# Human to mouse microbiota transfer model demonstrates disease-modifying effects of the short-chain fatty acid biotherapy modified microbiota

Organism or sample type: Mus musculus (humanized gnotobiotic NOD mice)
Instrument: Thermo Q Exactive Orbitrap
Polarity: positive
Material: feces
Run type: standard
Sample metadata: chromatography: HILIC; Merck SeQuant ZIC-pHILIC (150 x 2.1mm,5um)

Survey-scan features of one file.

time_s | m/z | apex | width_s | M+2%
600 | 168.0658 | 1.0e5 | 21 | -
600 | 310.2015 | 9.0e4 | 9 | -
601 | 385.9813 | 3.0e5 | 15 | -
601 | 212.0334 | 1.9e5 | 73 | -
601 | 111.0442 | 1.3e5 | 32 | -
601 | 171.1208 | 1.2e5 | 20 | -
601 | 128.0822 | 1.2e5 | 28 | -
601 | 179.0828 | 1.1e5 | 21 | -
601 | 106.0864 | 9.4e4 | 47 | -
602 | 280.0173 | 4.7e5 | 15 | -
602 | 413.0957 | 1.3e5 | 5 | -
602 | 391.1138 | 1.2e5 | 9 | -
602 | 396.2188 | 1.1e5 | 10 | -
602 | 173.1290 | 1.0e5 | 10 | -
602 | 285.2415 | 9.9e4 | 9 | -
603 | 345.9889 | 4.6e5 | 12 | -
603 | 121.0194 | 4.3e5 | 10 | -
603 | 121.0358 | 3.2e5 | 14 | -
603 | 139.0392 | 2.3e5 | 10 | -
603 | 121.0113 | 2.2e5 | 6 | -
603 | 229.1815 | 1.9e5 | 32 | -
603 | 451.9540 | 1.9e5 | 15 | -
603 | 209.0693 | 1.5e5 | 16 | -
603 | 142.1227 | 1.4e5 | 49 | -
603 | 180.0447 | 1.2e5 | 44 | -
603 | 264.1447 | 1.2e5 | 16 | -
603 | 379.9645 | 1.1e5 | 13 | -
603 | 174.1129 | 1.1e5 | 27 | -
603 | 340.0425 | 9.6e4 | 10 | -
604 | 259.0694 | 2.0e5 | 10 | -
604 | 339.1015 | 1.6e5 | 31 | -
604 | 407.9892 | 1.4e5 | 14 | -
604 | 212.1756 | 1.3e5 | 50 | -
604 | 679.4516 | 1.3e5 | 15 | -
604 | 195.9917 | 1.0e5 | 8 | -
605 | 235.6892 | 4.2e5 | 31 | -
605 | 150.0271 | 1.3e5 | 53 | -
605 | 476.3295 | 1.1e5 | 45 | -
605 | 491.9713 | 9.2e4 | 6 | -
606 | 88.0757 | 2.6e5 | 17 | -
606 | 178.0504 | 1.9e5 | 14 | -
606 | 93.0334 | 1.1e5 | 15 | -
606 | 156.0658 | 1.1e5 | 27 | -
606 | 307.2127 | 9.1e4 | 6 | -
607 | 102.0915 | 3.2e5 | 76 | -
607 | 294.2070 | 1.1e5 | 13 | -
608 | 413.7917 | 1.6e5 | 22 | -
608 | 182.1542 | 1.2e5 | 25 | -
608 | 163.1332 | 1.2e5 | 22 | -
608 | 319.8962 | 9.8e4 | 7 | -
608 | 152.1074 | 9.2e4 | 19 | -
608 | 170.0816 | 9.0e4 | 8 | -
609 | 366.0618 | 1.9e5 | 13 | -
609 | 452.3578 | 1.6e5 | 5 | -
609 | 198.1026 | 1.6e5 | 40 | -
609 | 302.5651 | 1.5e5 | 9 | -
609 | 253.9239 | 1.1e5 | 22 | -
610 | 159.0281 | 2.1e5 | 13 | -
610 | 132.9649 | 1.1e5 | 23 | -
611 | 212.1122 | 3.8e5 | 25 | -
611 | 116.1436 | 2.4e5 | 57 | -
611 | 471.3499 | 2.0e5 | 28 | -
611 | 396.2192 | 9.1e4 | 5 | -
612 | 212.0744 | 4.4e5 | 30 | -
612 | 203.1073 | 1.2e5 | 30 | -
612 | 227.1526 | 1.2e5 | 13 | -
612 | 542.8576 | 1.1e5 | 10 | -
612 | 239.1500 | 8.9e4 | 20 | -
613 | 186.9985 | 3.1e5 | 11 | -
613 | 212.1234 | 2.2e5 | 16 | -
613 | 292.9624 | 1.8e5 | 15 | -
613 | 340.3160 | 1.5e5 | 24 | -
613 | 340.1808 | 1.4e5 | 8 | -
613 | 357.2834 | 1.2e5 | 39 | -
613 | 398.9267 | 1.2e5 | 7 | -
613 | 884.7920 | 1.2e5 | 7 | -
613 | 116.1072 | 1.2e5 | 13 | -
613 | 212.1807 | 1.0e5 | 10 | -
613 | 112.0507 | 1.0e5 | 12 | -
614 | 433.1390 | 4.3e5 | 14 | -
614 | 212.0789 | 2.8e5 | 7 | -
614 | 208.9804 | 1.7e5 | 12 | -
614 | 453.2782 | 1.6e5 | 15 | -
614 | 146.0815 | 1.4e5 | 117 | -
614 | 138.0765 | 1.2e5 | 10 | -
614 | 212.1746 | 1.1e5 | 5 | -
614 | 454.3818 | 9.4e4 | 10 | -
614 | 226.9907 | 9.1e4 | 11 | -
615 | 143.0341 | 1.7e5 | 10 | -
615 | 137.0812 | 1.5e5 | 14 | -
615 | 332.9552 | 1.4e5 | 11 | -
615 | 233.0638 | 2.8e5 | 12 | -
615 | 212.1383 | 1.1e5 | 15 | -
615 | 268.1910 | 9.3e4 | 9 | -
616 | 302.5655 | 1.0e5 | 9 | -
617 | 129.0661 | 1.0e5 | 13 | -
617 | 196.0700 | 9.0e4 | 7 | -
618 | 198.0879 | 2.7e5 | 12 | -
618 | 118.0501 | 1.5e5 | 21 | -
618 | 319.8961 | 1.1e5 | 5 | -
